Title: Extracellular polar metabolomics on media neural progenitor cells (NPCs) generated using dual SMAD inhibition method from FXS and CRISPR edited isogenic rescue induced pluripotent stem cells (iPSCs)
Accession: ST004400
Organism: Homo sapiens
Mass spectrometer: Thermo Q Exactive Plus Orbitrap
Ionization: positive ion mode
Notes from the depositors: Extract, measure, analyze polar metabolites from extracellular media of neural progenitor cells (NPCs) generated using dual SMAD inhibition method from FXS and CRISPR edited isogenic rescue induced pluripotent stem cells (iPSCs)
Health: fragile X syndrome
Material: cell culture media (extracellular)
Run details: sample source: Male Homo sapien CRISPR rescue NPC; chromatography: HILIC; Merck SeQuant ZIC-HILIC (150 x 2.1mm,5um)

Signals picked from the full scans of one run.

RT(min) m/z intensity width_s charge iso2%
4.22 227.102 8.6e4 68 - -
4.22 161.071 8.3e4 59 - -
4.22 696.437 6.8e4 13 - -
4.22 164.056 5.2e4 7 - -
4.25 173.092 1.1e5 120 - -
4.25 134.071 1.0e5 87 - -
4.25 161.096 8.3e4 80 - -
4.25 183.076 7.5e4 16 - -
4.25 91.095 7.1e4 32 - -
4.25 138.091 6.6e4 32 - -
4.25 230.102 6.3e4 17 - -
4.25 177.066 6.3e4 14 - -
4.25 203.139 5.5e4 22 - -
4.27 167.081 3.0e5 103 - -
4.27 153.066 2.0e5 99 - -
4.27 260.071 1.7e5 20 - -
4.27 343.189 1.7e5 20 - -
4.27 180.102 9.9e4 59 - -
4.27 178.130 8.4e4 14 - -
4.27 266.079 7.2e4 9 - -
4.27 163.108 6.8e4 10 - -
4.27 297.154 6.2e4 20 - -
4.27 163.112 5.5e4 40 - -
4.30 88.022 3.0e5 24 - -
4.30 142.050 2.0e5 156 - -
4.30 267.173 1.4e5 20 - -
4.30 118.091 1.4e5 73 - -
4.30 258.108 1.1e5 16 - -
4.30 146.137 7.3e4 50 - -
4.30 160.076 5.8e4 13 - -
4.30 165.077 5.3e4 7 - -
4.32 326.210 1.1e5 20 - -
4.34 251.069 3.0e5 23 - -
4.34 200.092 1.8e5 24 - -
4.34 118.082 1.2e5 16 - -
4.34 72.045 9.5e4 85 - -
4.34 210.123 7.5e4 46 - -
4.34 652.410 6.3e4 11 - -
4.34 191.092 6.3e4 30 - -
4.34 280.090 5.1e4 7 - -
